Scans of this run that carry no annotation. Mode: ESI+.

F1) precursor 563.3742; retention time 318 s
563.371 / 100%
305.095 / 13%
323.140 / 13%
394.026 / 13%
167.118 / 13%
384.024 / 13%
207.834 / 13%
197.000 / 12%
309.948 / 11%
553.292 / 11%
314.910 / 11%
465.168 / 11%
512.868 / 11%
140.146 / 11%
401.890 / 11%
464.135 / 11%
213.085 / 11%
332.099 / 11%

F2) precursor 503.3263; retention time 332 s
244.169 / 100%
260.165 / 65%
245.170 / 26%
261.165 / 10%
131.000 / 10%
242.154 / 7%
262.170 / 7%
159.067 / 6%
260.014 / 5%
163.057 / 5%
271.073 / 5%
374.955 / 5%
255.174 / 5%
341.846 / 4%
260.110 / 4%
387.179 / 4%
257.042 / 4%
134.167 / 4%

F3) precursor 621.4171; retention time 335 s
621.417 / 100%
446.932 / 17%
359.026 / 16%
226.135 / 15%
493.154 / 15%
205.129 / 14%
331.202 / 13%
422.215 / 13%
239.141 / 13%
355.116 / 13%
245.133 / 12%
266.095 / 12%
361.434 / 12%
175.137 / 12%
508.125 / 12%
424.010 / 12%
489.818 / 12%
529.816 / 11%

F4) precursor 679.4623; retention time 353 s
679.457 / 100%
534.509 / 16%
131.000 / 13%
151.011 / 12%
328.167 / 12%
151.041 / 12%
236.095 / 12%
229.122 / 12%
526.971 / 12%
230.204 / 12%
488.227 / 12%
150.139 / 12%
184.110 / 12%
133.003 / 11%
453.199 / 11%
655.862 / 11%
243.142 / 11%
420.253 / 11%

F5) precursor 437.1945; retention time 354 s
437.193 / 100%
343.141 / 22%
287.120 / 21%
112.028 / 17%
299.075 / 16%
251.095 / 15%
249.114 / 15%
297.043 / 14%
168.112 / 14%
290.132 / 13%
212.996 / 13%
236.942 / 13%
261.148 / 13%
300.083 / 13%
84.082 / 12%
234.190 / 12%
269.107 / 12%
276.991 / 12%

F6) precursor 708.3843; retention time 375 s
437.196 / 100%
438.198 / 37%
437.254 / 13%
292.167 / 11%
177.058 / 7%
635.310 / 7%
439.200 / 6%
574.126 / 6%
120.090 / 6%
677.941 / 6%
358.127 / 5%
554.861 / 5%
440.242 / 5%
169.054 / 5%
297.015 / 5%
524.855 / 5%
673.404 / 5%
290.084 / 5%

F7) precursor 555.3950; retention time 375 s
284.202 / 100%
272.203 / 48%
270.185 / 40%
288.198 / 17%
285.203 / 9%
286.181 / 9%
140.068 / 7%
272.253 / 6%
229.104 / 5%
373.956 / 5%
404.834 / 5%
374.087 / 5%
183.154 / 5%
273.204 / 5%
288.262 / 5%
290.220 / 5%
162.877 / 5%
273.853 / 5%

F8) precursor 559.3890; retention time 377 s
272.202 / 100%
288.194 / 93%
270.184 / 28%
273.204 / 26%
271.189 / 15%
289.198 / 13%
292.168 / 9%
285.205 / 7%
288.233 / 7%
159.178 / 5%
294.185 / 5%
291.236 / 5%
292.214 / 5%
196.231 / 5%
285.227 / 5%
290.194 / 5%
189.044 / 5%
279.058 / 5%

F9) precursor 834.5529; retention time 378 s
294.183 / 100%
292.166 / 49%
272.202 / 25%
288.194 / 21%
293.171 / 20%
295.188 / 17%
273.206 / 14%
312.187 / 12%
217.889 / 11%
288.252 / 10%
290.206 / 10%
313.367 / 10%
463.096 / 10%
565.380 / 9%
565.064 / 9%
294.134 / 9%
176.873 / 8%
355.660 / 8%

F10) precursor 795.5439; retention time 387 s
795.542 / 100%
285.968 / 16%
323.112 / 16%
298.116 / 15%
115.961 / 14%
779.829 / 13%
768.794 / 13%
86.094 / 12%
100.948 / 12%
248.020 / 12%
468.988 / 12%
541.009 / 12%
486.029 / 11%
711.080 / 11%
629.780 / 11%
534.886 / 11%
465.199 / 11%
555.278 / 11%

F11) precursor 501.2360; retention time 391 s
335.152 / 100%
353.163 / 59%
409.189 / 59%
317.143 / 42%
410.191 / 20%
337.163 / 16%
355.165 / 12%
336.155 / 11%
335.227 / 9%
242.083 / 9%
394.311 / 9%
221.090 / 8%
233.075 / 8%
132.003 / 8%
273.070 / 8%
411.174 / 8%
178.038 / 8%
200.137 / 8%

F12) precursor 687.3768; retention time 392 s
409.189 / 100%
410.198 / 21%
353.161 / 19%
323.155 / 17%
103.052 / 14%
201.120 / 12%
296.163 / 11%
461.036 / 11%
453.051 / 10%
596.818 / 10%
486.375 / 10%
596.338 / 10%
317.140 / 10%
415.101 / 9%
413.281 / 9%
426.199 / 9%
335.154 / 9%
455.691 / 9%

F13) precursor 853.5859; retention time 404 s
853.585 / 100%
80.947 / 14%
851.955 / 12%
608.152 / 12%
307.117 / 11%
116.967 / 11%
585.729 / 11%
175.132 / 11%
178.122 / 10%
749.398 / 10%
282.279 / 10%
500.082 / 10%
250.968 / 9%
628.283 / 9%
349.991 / 9%
365.014 / 9%
624.115 / 9%
691.589 / 9%

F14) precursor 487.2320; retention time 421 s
487.228 / 100%
287.051 / 16%
233.191 / 16%
340.095 / 14%
142.938 / 14%
216.161 / 13%
232.971 / 13%
305.301 / 13%
406.952 / 12%
446.709 / 12%
193.995 / 12%
427.336 / 12%
162.061 / 12%
329.976 / 12%
268.979 / 12%
101.054 / 11%
290.158 / 11%
232.938 / 11%

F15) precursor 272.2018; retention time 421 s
159.067 / 100%
188.069 / 46%
272.199 / 44%
175.063 / 43%
184.074 / 40%
186.052 / 37%
168.079 / 29%
270.183 / 29%
172.078 / 26%
185.085 / 24%
187.059 / 22%
76.943 / 21%
186.087 / 20%
146.060 / 20%
156.076 / 17%
202.080 / 17%
161.078 / 16%
118.064 / 15%

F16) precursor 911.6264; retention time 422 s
911.629 / 100%
149.020 / 14%
117.092 / 14%
292.221 / 13%
816.018 / 13%
175.132 / 13%
409.088 / 13%
251.158 / 12%
577.522 / 12%
619.338 / 12%
676.358 / 12%
176.136 / 11%
314.963 / 11%
583.192 / 11%
907.690 / 11%
689.334 / 11%
316.229 / 10%
481.460 / 10%

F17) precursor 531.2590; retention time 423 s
531.257 / 100%
298.085 / 18%
89.059 / 15%
262.035 / 13%
112.988 / 13%
127.089 / 12%
343.156 / 12%
263.124 / 11%
133.085 / 11%
411.305 / 11%
487.134 / 11%
176.065 / 11%
419.275 / 11%
142.937 / 10%
280.106 / 10%
331.097 / 10%
322.120 / 10%
379.764 / 10%

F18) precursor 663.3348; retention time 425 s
663.336 / 100%
661.449 / 13%
133.085 / 8%
309.180 / 7%
393.696 / 6%
523.482 / 6%
436.268 / 6%
559.464 / 6%
499.022 / 6%
534.665 / 6%
129.105 / 5%
95.082 / 5%
458.892 / 5%
519.862 / 5%
563.416 / 5%
527.062 / 5%
636.022 / 5%
642.198 / 5%

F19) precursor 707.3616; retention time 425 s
707.364 / 100%
177.119 / 14%
537.481 / 13%
543.036 / 13%
430.965 / 12%
248.982 / 12%
167.072 / 12%
288.168 / 12%
164.928 / 11%
557.064 / 11%
287.834 / 11%
109.046 / 11%
219.098 / 11%
363.315 / 11%
350.051 / 10%
496.392 / 10%
322.205 / 10%
288.191 / 9%

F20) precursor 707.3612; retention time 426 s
707.358 / 100%
201.125 / 10%
239.257 / 10%
548.905 / 10%
430.118 / 10%
242.290 / 8%
613.153 / 8%
151.004 / 8%
257.255 / 8%
361.993 / 8%
607.422 / 8%
402.843 / 7%
177.105 / 7%
237.058 / 7%
312.987 / 7%
364.968 / 7%
631.052 / 7%
122.989 / 7%

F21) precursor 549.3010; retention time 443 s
379.172 / 100%
233.111 / 33%
380.173 / 27%
149.018 / 14%
104.993 / 12%
341.272 / 12%
381.183 / 12%
122.068 / 11%
547.352 / 11%
112.009 / 10%
301.151 / 10%
153.125 / 10%
112.060 / 10%
189.158 / 10%
449.255 / 9%
319.229 / 9%
207.055 / 9%
378.134 / 9%

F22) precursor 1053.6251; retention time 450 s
549.302 / 100%
550.302 / 45%
562.307 / 14%
553.508 / 14%
251.177 / 12%
438.005 / 10%
683.948 / 10%
1048.596 / 10%
456.094 / 9%
383.176 / 9%
692.140 / 8%
550.501 / 8%
360.279 / 8%
545.303 / 8%
551.297 / 8%
972.616 / 8%
320.224 / 8%
547.357 / 8%

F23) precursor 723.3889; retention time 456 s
525.226 / 100%
526.227 / 48%
723.388 / 33%
553.259 / 32%
527.226 / 22%
525.042 / 18%
424.268 / 17%
251.050 / 16%
378.208 / 16%
524.600 / 16%
265.321 / 15%
578.531 / 15%
270.236 / 15%
685.441 / 15%
203.028 / 14%
274.913 / 14%
423.339 / 13%
537.892 / 13%

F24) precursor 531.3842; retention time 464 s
531.385 / 100%
313.033 / 17%
153.140 / 16%
251.135 / 15%
231.124 / 15%
80.057 / 14%
123.113 / 14%
274.182 / 13%
450.283 / 12%
181.155 / 11%
234.147 / 10%
100.988 / 10%
440.079 / 10%
529.172 / 10%
260.165 / 10%
311.298 / 10%
137.133 / 9%
473.242 / 9%

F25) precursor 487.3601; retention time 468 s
487.361 / 100%
397.269 / 8%
349.980 / 8%
379.202 / 8%
164.933 / 7%
174.956 / 7%
337.081 / 7%
86.095 / 7%
264.082 / 7%
361.030 / 6%
401.102 / 6%
179.111 / 6%
316.843 / 6%
311.186 / 5%
224.929 / 5%
485.201 / 5%
80.945 / 5%
232.965 / 5%

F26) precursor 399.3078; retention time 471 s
399.310 / 100%
322.084 / 16%
153.970 / 16%
93.071 / 14%
113.060 / 13%
136.931 / 12%
283.275 / 12%
286.109 / 11%
153.049 / 10%
195.772 / 10%
397.317 / 10%
285.746 / 9%
214.108 / 9%
319.890 / 9%
287.992 / 8%
184.075 / 8%
250.163 / 8%
164.966 / 7%

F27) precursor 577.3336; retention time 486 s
407.201 / 100%
379.171 / 86%
408.208 / 21%
577.329 / 18%
233.114 / 15%
104.993 / 13%
380.170 / 13%
294.878 / 12%
215.100 / 12%
319.296 / 12%
202.119 / 11%
97.066 / 11%
575.416 / 11%
149.018 / 10%
561.360 / 10%
409.211 / 10%
303.124 / 9%
382.126 / 9%

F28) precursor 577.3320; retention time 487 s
379.171 / 100%
407.203 / 49%
380.171 / 32%
233.117 / 13%
577.333 / 11%
408.205 / 11%
379.125 / 10%
575.400 / 9%
436.180 / 8%
86.099 / 7%
104.993 / 7%
380.211 / 7%
381.199 / 7%
408.265 / 7%
381.169 / 7%
420.212 / 7%
210.096 / 7%
368.204 / 6%

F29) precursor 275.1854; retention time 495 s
175.063 / 100%
188.069 / 42%
146.060 / 39%
147.066 / 26%
171.070 / 12%
104.051 / 11%
200.112 / 11%
175.091 / 11%
131.068 / 10%
117.064 / 9%
143.077 / 8%
170.063 / 8%
106.083 / 8%
189.076 / 8%
115.049 / 7%
132.046 / 7%
186.056 / 7%
149.946 / 7%

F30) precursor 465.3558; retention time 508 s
465.355 / 100%
353.227 / 30%
368.355 / 9%
409.317 / 8%
420.411 / 7%
187.965 / 7%
294.168 / 7%
150.975 / 6%
307.195 / 6%
354.248 / 6%
177.063 / 6%
245.127 / 6%
147.080 / 6%
335.099 / 6%
164.915 / 6%
183.100 / 6%
412.384 / 6%
226.129 / 5%

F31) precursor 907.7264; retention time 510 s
465.356 / 100%
466.362 / 21%
467.358 / 11%
464.316 / 8%
174.974 / 8%
392.277 / 7%
465.431 / 7%
467.431 / 7%
353.313 / 7%
458.684 / 7%
425.133 / 7%
697.427 / 6%
355.308 / 6%
156.949 / 6%
539.064 / 6%
584.067 / 6%
738.494 / 6%
254.794 / 6%

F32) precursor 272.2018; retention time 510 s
175.063 / 100%
147.068 / 90%
188.073 / 67%
146.060 / 49%
187.057 / 33%
272.206 / 31%
184.077 / 28%
186.050 / 28%
176.064 / 24%
198.098 / 24%
133.079 / 24%
138.906 / 24%
185.109 / 24%
174.055 / 23%
130.067 / 21%
162.060 / 21%
270.194 / 20%
161.048 / 20%

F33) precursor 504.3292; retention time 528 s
504.324 / 100%
444.310 / 29%
254.139 / 24%
445.310 / 18%
252.116 / 17%
237.147 / 14%
148.068 / 14%
166.132 / 14%
337.928 / 14%
258.750 / 13%
295.185 / 13%
393.196 / 13%
249.921 / 12%
332.187 / 12%
222.971 / 12%
255.144 / 12%
318.132 / 12%
390.196 / 12%

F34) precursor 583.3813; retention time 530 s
583.380 / 100%
437.324 / 77%
239.159 / 52%
438.326 / 33%
385.219 / 32%
240.164 / 23%
421.262 / 16%
150.934 / 16%
105.111 / 14%
282.002 / 13%
386.227 / 13%
396.810 / 13%
422.268 / 13%
100.063 / 12%
109.108 / 12%
223.145 / 12%
199.126 / 11%
282.275 / 11%

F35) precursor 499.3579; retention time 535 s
499.361 / 100%
335.224 / 25%
283.195 / 22%
116.083 / 21%
140.113 / 18%
174.055 / 18%
83.025 / 17%
163.153 / 17%
191.044 / 17%
461.391 / 17%
231.194 / 15%
245.223 / 15%
142.128 / 15%
285.266 / 15%
289.184 / 15%
184.892 / 15%
285.129 / 15%
211.008 / 14%

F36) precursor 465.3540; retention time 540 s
465.353 / 100%
353.229 / 24%
227.986 / 8%
189.112 / 8%
311.294 / 8%
293.173 / 7%
295.164 / 7%
229.125 / 7%
117.092 / 6%
182.903 / 6%
150.075 / 6%
249.233 / 6%
279.221 / 6%
223.114 / 6%
268.165 / 6%
405.209 / 6%
327.288 / 6%
354.240 / 5%

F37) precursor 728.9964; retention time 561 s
685.433 / 100%
686.446 / 98%
591.535 / 54%
729.004 / 31%
233.168 / 29%
589.512 / 22%
726.485 / 16%
252.188 / 16%
242.296 / 15%
402.799 / 15%
117.093 / 15%
182.020 / 14%
254.200 / 13%
397.277 / 13%
555.618 / 13%
592.526 / 13%
203.132 / 12%
495.956 / 12%

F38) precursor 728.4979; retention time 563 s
685.436 / 100%
728.489 / 49%
687.439 / 30%
591.535 / 29%
233.176 / 21%
686.440 / 20%
589.521 / 20%
186.124 / 19%
315.295 / 18%
188.107 / 17%
175.132 / 16%
313.265 / 15%
592.533 / 15%
96.003 / 15%
58.945 / 15%
181.099 / 14%
215.147 / 13%
349.252 / 13%

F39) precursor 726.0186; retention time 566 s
685.434 / 100%
551.503 / 26%
686.443 / 24%
215.145 / 23%
291.215 / 17%
688.483 / 15%
175.138 / 15%
157.102 / 15%
176.140 / 14%
726.014 / 14%
548.362 / 14%
607.408 / 13%
183.143 / 13%
117.092 / 13%
657.323 / 12%
258.165 / 12%
302.204 / 12%
477.334 / 12%

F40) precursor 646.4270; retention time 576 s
646.428 / 100%
586.402 / 26%
265.102 / 20%
587.413 / 17%
526.387 / 16%
279.181 / 15%
643.099 / 14%
223.097 / 14%
535.487 / 14%
184.887 / 13%
644.402 / 13%
314.279 / 12%
420.056 / 12%
140.073 / 12%
236.147 / 12%
364.357 / 12%
268.871 / 12%
281.174 / 11%

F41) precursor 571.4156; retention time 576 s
571.414 / 100%
205.117 / 12%
149.064 / 12%
180.916 / 12%
515.392 / 12%
221.093 / 11%
177.105 / 11%
109.029 / 10%
371.870 / 10%
517.344 / 10%
205.072 / 10%
180.078 / 10%
284.292 / 10%
179.068 / 10%
284.142 / 10%
397.138 / 10%
441.288 / 10%
206.909 / 9%

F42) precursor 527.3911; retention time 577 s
527.389 / 100%
184.889 / 19%
222.105 / 9%
243.129 / 9%
71.102 / 9%
149.025 / 8%
311.318 / 8%
286.183 / 8%
216.105 / 7%
325.187 / 7%
495.213 / 6%
119.044 / 6%
244.122 / 6%
283.261 / 6%
340.252 / 6%
525.348 / 6%
495.819 / 6%
257.175 / 6%

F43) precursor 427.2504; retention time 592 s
197.015 / 100%
281.069 / 88%
179.000 / 74%
247.063 / 73%
194.993 / 70%
221.925 / 55%
196.981 / 46%
164.997 / 45%
210.990 / 42%
229.004 / 41%
257.052 / 41%
164.979 / 40%
189.036 / 37%
102.851 / 37%
213.009 / 35%
229.996 / 35%
232.997 / 35%
295.076 / 35%

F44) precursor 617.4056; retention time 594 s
617.401 / 100%
206.139 / 31%
177.113 / 28%
615.573 / 28%
282.141 / 17%
413.264 / 16%
472.515 / 15%
615.084 / 14%
609.368 / 13%
489.338 / 12%
145.086 / 12%
227.125 / 12%
368.371 / 12%
227.928 / 12%
415.266 / 12%
549.143 / 12%
157.131 / 12%
598.459 / 12%

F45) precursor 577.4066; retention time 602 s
577.405 / 100%
407.275 / 81%
363.250 / 23%
237.146 / 19%
575.407 / 14%
281.134 / 12%
184.925 / 11%
408.284 / 11%
211.125 / 11%
409.289 / 10%
262.150 / 9%
407.331 / 9%
382.266 / 8%
575.350 / 8%
400.783 / 8%
212.138 / 8%
239.153 / 8%
253.137 / 7%

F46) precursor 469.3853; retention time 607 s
469.384 / 100%
157.078 / 3%
311.669 / 3%
398.771 / 2%
106.101 / 2%
115.072 / 2%
258.151 / 2%
284.809 / 2%
464.875 / 2%
308.700 / 2%
344.198 / 2%
466.798 / 2%
304.814 / 2%
460.254 / 2%
467.339 / 2%
237.162 / 2%
466.355 / 2%
422.365 / 2%

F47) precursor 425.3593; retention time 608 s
425.358 / 100%
202.931 / 5%
307.214 / 4%
167.105 / 4%
268.164 / 4%
199.134 / 4%
46.052 / 3%
423.268 / 3%
381.182 / 3%
121.098 / 3%
414.395 / 3%
175.029 / 3%
379.313 / 3%
279.117 / 3%
421.316 / 3%
98.104 / 3%
308.721 / 3%
161.135 / 3%

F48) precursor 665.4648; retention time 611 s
665.461 / 100%
523.468 / 94%
524.473 / 36%
607.380 / 23%
211.206 / 21%
523.376 / 18%
335.220 / 16%
495.273 / 16%
307.190 / 15%
325.199 / 15%
65.931 / 14%
663.471 / 14%
336.216 / 14%
95.084 / 13%
347.374 / 12%
274.170 / 12%
288.203 / 12%
139.155 / 12%

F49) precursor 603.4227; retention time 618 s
603.420 / 100%
490.317 / 36%
433.290 / 32%
389.267 / 27%
600.449 / 24%
601.558 / 21%
225.078 / 21%
261.143 / 21%
601.433 / 20%
600.413 / 19%
304.111 / 15%
490.395 / 15%
546.385 / 15%
434.294 / 14%
181.040 / 13%
118.090 / 13%
193.116 / 13%
453.275 / 13%

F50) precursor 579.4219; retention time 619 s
579.423 / 100%
409.292 / 34%
410.294 / 25%
577.410 / 23%
363.248 / 19%
364.254 / 15%
239.158 / 15%
381.262 / 15%
324.326 / 14%
211.129 / 14%
184.893 / 13%
341.356 / 13%
338.671 / 10%
382.267 / 10%
391.280 / 10%
282.289 / 9%
438.391 / 9%
158.958 / 8%

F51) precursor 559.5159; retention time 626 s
559.518 / 100%
557.440 / 17%
515.316 / 15%
457.278 / 10%
184.075 / 9%
254.994 / 8%
176.083 / 8%
424.125 / 8%
97.069 / 8%
296.686 / 7%
275.140 / 7%
530.787 / 7%
331.734 / 7%
162.981 / 7%
530.261 / 7%
171.065 / 7%
379.198 / 7%
552.942 / 6%

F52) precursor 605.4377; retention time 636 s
605.442 / 100%
603.418 / 49%
435.304 / 26%
407.275 / 24%
602.556 / 20%
367.359 / 16%
341.354 / 16%
324.328 / 15%
389.269 / 13%
391.277 / 13%
352.809 / 11%
392.276 / 11%
380.253 / 11%
409.287 / 11%
436.326 / 11%
226.895 / 10%
422.016 / 10%
587.310 / 10%

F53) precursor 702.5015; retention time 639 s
206.137 / 100%
702.509 / 59%
113.060 / 45%
699.913 / 41%
178.120 / 40%
388.883 / 39%
699.483 / 39%
324.232 / 38%
483.233 / 38%
101.096 / 37%
235.165 / 37%
664.479 / 37%
264.182 / 36%
273.219 / 36%
300.982 / 36%
563.620 / 36%
99.080 / 35%
364.776 / 35%

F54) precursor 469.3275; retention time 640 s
329.178 / 100%
177.076 / 83%
469.331 / 81%
175.035 / 69%
201.081 / 64%
331.340 / 63%
213.002 / 62%
190.970 / 57%
467.337 / 57%
284.820 / 56%
466.237 / 55%
431.336 / 53%
466.525 / 51%
140.071 / 50%
359.189 / 50%
123.041 / 49%
147.996 / 48%
98.069 / 44%

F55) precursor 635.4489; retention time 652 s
635.447 / 100%
633.435 / 43%
521.313 / 24%
368.360 / 19%
523.318 / 13%
352.813 / 13%
524.331 / 12%
255.003 / 12%
156.138 / 11%
621.090 / 10%
630.634 / 10%
470.207 / 10%
51.003 / 9%
378.189 / 9%
521.908 / 9%
391.943 / 9%
135.003 / 9%
447.235 / 9%

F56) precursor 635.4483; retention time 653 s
635.450 / 100%
633.432 / 43%
521.305 / 14%
523.314 / 13%
367.372 / 8%
310.348 / 8%
316.291 / 7%
200.123 / 7%
320.000 / 7%
493.092 / 7%
632.429 / 7%
633.887 / 7%
522.316 / 6%
154.083 / 6%
579.362 / 6%
216.926 / 6%
289.093 / 6%
446.999 / 6%

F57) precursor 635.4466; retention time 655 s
635.446 / 100%
633.430 / 77%
523.316 / 26%
368.375 / 17%
632.627 / 14%
120.985 / 13%
367.357 / 11%
213.016 / 11%
513.859 / 10%
298.026 / 10%
351.344 / 10%
177.942 / 10%
325.062 / 10%
372.845 / 10%
492.430 / 10%
571.270 / 10%
198.966 / 9%
396.900 / 9%

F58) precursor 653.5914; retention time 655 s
653.592 / 100%
176.066 / 15%
650.485 / 13%
269.994 / 12%
206.892 / 11%
260.171 / 11%
191.123 / 11%
516.141 / 10%
283.279 / 10%
649.522 / 10%
279.084 / 10%
80.947 / 10%
216.921 / 9%
393.111 / 9%
431.327 / 9%
448.651 / 9%
379.306 / 9%
380.860 / 9%

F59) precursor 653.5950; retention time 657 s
653.597 / 100%
651.421 / 12%
146.033 / 10%
605.597 / 10%
650.468 / 9%
274.201 / 9%
293.187 / 9%
408.227 / 9%
162.053 / 9%
341.347 / 9%
430.927 / 9%
260.091 / 9%
367.369 / 8%
556.308 / 8%
152.965 / 8%
146.993 / 8%
104.997 / 8%
176.065 / 8%

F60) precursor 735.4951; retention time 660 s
735.496 / 100%
733.486 / 68%
239.090 / 54%
673.460 / 34%
733.982 / 30%
237.071 / 26%
221.086 / 23%
675.467 / 21%
731.544 / 20%
258.104 / 19%
257.101 / 19%
224.008 / 18%
273.195 / 18%
262.952 / 18%
269.110 / 17%
578.477 / 17%
623.389 / 17%
134.984 / 17%

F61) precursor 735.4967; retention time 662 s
735.494 / 100%
733.490 / 29%
239.094 / 28%
732.527 / 16%
117.096 / 15%
351.257 / 15%
647.414 / 15%
415.214 / 15%
575.498 / 15%
194.999 / 14%
673.480 / 13%
184.076 / 13%
641.422 / 13%
557.810 / 12%
165.091 / 12%
509.323 / 12%
733.990 / 12%
257.092 / 12%

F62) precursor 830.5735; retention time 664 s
830.574 / 100%
828.548 / 24%
87.044 / 21%
285.225 / 21%
623.022 / 21%
666.395 / 21%
89.047 / 21%
269.051 / 21%
545.292 / 20%
118.090 / 20%
310.901 / 20%
237.076 / 19%
117.097 / 19%
231.974 / 19%
299.992 / 19%
691.009 / 18%
531.707 / 17%
176.154 / 16%

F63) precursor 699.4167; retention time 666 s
699.419 / 100%
288.195 / 14%
226.956 / 14%
200.115 / 11%
157.123 / 11%
429.406 / 11%
135.000 / 10%
577.511 / 9%
600.662 / 9%
159.141 / 9%
299.222 / 9%
352.820 / 9%
105.064 / 9%
140.971 / 9%
626.920 / 9%
390.025 / 9%
395.169 / 9%
697.499 / 9%

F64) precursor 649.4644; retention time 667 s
649.463 / 100%
647.448 / 84%
537.342 / 28%
213.076 / 25%
211.063 / 18%
175.033 / 12%
462.288 / 10%
293.166 / 10%
535.344 / 9%
535.313 / 9%
212.063 / 8%
567.595 / 8%
229.069 / 8%
365.185 / 8%
250.965 / 7%
159.972 / 7%
193.072 / 7%
275.051 / 7%

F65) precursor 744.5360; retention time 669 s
744.535 / 100%
742.529 / 42%
700.417 / 23%
118.084 / 21%
615.483 / 15%
111.115 / 13%
87.044 / 12%
698.471 / 11%
203.124 / 10%
477.268 / 10%
742.352 / 10%
623.450 / 10%
190.018 / 10%
687.508 / 10%
194.998 / 10%
241.239 / 10%
501.658 / 10%
742.576 / 10%

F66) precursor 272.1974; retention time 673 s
175.063 / 100%
188.070 / 70%
146.061 / 50%
186.053 / 37%
159.068 / 32%
147.067 / 25%
172.075 / 19%
176.069 / 18%
168.078 / 17%
187.057 / 17%
200.075 / 17%
272.199 / 15%
161.047 / 13%
171.057 / 12%
150.089 / 12%
191.087 / 11%
138.908 / 11%
177.069 / 10%

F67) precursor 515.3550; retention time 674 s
515.358 / 100%
176.069 / 28%
283.267 / 21%
88.075 / 17%
256.267 / 17%
270.112 / 15%
284.261 / 14%
135.003 / 14%
257.275 / 14%
265.991 / 13%
282.182 / 13%
107.971 / 13%
342.873 / 13%
230.053 / 12%
336.804 / 12%
436.819 / 12%
116.079 / 12%
369.444 / 12%

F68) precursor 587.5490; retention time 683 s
587.548 / 100%
405.839 / 14%
393.358 / 13%
181.128 / 12%
215.134 / 12%
226.961 / 11%
227.165 / 11%
137.015 / 10%
296.177 / 10%
325.899 / 10%
383.119 / 10%
565.387 / 10%
165.918 / 9%
175.954 / 9%
529.452 / 9%
158.963 / 9%
400.248 / 9%
176.063 / 9%

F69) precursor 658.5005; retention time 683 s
658.503 / 100%
656.484 / 51%
546.384 / 16%
544.366 / 11%
500.378 / 11%
545.360 / 8%
160.035 / 8%
221.999 / 7%
226.084 / 7%
220.984 / 7%
432.240 / 7%
90.975 / 7%
266.132 / 7%
434.262 / 7%
416.245 / 7%
176.074 / 6%
213.078 / 6%
435.253 / 6%

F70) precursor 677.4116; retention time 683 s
677.415 / 100%
675.547 / 25%
462.306 / 17%
675.435 / 16%
612.402 / 16%
218.121 / 15%
268.299 / 15%
515.277 / 15%
243.943 / 15%
346.824 / 14%
497.296 / 14%
233.151 / 14%
356.058 / 14%
559.160 / 13%
495.286 / 13%
520.570 / 13%
112.102 / 13%
241.858 / 13%

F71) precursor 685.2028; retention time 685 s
359.027 / 100%
429.089 / 89%
361.023 / 47%
360.025 / 43%
225.043 / 35%
226.948 / 34%
430.082 / 32%
149.047 / 30%
431.089 / 25%
205.106 / 24%
355.063 / 22%
480.805 / 22%
341.024 / 22%
406.988 / 21%
135.007 / 21%
207.035 / 21%
454.088 / 19%
120.969 / 19%

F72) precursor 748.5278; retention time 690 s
748.529 / 100%
709.388 / 44%
710.383 / 26%
702.400 / 23%
711.376 / 18%
703.405 / 16%
709.443 / 16%
688.510 / 15%
88.047 / 14%
306.977 / 14%
666.548 / 14%
163.796 / 14%
742.940 / 14%
215.074 / 14%
176.024 / 14%
646.404 / 13%
226.957 / 13%
136.009 / 13%

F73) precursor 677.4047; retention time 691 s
677.403 / 100%
675.465 / 14%
112.118 / 13%
674.482 / 13%
80.945 / 12%
310.213 / 12%
340.134 / 12%
215.106 / 11%
570.974 / 11%
344.995 / 11%
674.845 / 11%
149.012 / 11%
365.955 / 10%
552.502 / 10%
609.366 / 10%
298.976 / 10%
367.359 / 10%
496.942 / 10%

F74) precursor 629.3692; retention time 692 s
629.367 / 100%
627.570 / 20%
176.059 / 18%
355.984 / 8%
603.400 / 8%
359.210 / 8%
135.003 / 8%
353.297 / 8%
422.487 / 8%
356.067 / 7%
254.970 / 7%
548.983 / 7%
226.949 / 6%
230.043 / 6%
569.521 / 6%
158.962 / 6%
184.889 / 6%
551.333 / 6%

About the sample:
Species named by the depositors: Homo sapiens
MS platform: maXis
Preparation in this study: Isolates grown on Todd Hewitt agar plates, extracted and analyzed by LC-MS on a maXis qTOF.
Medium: Todd Hewitt agar
Material: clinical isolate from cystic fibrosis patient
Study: CF Strains Todd Hewitt Agar
Tags: Cystic fibrosis, bacterial isolates
Accession: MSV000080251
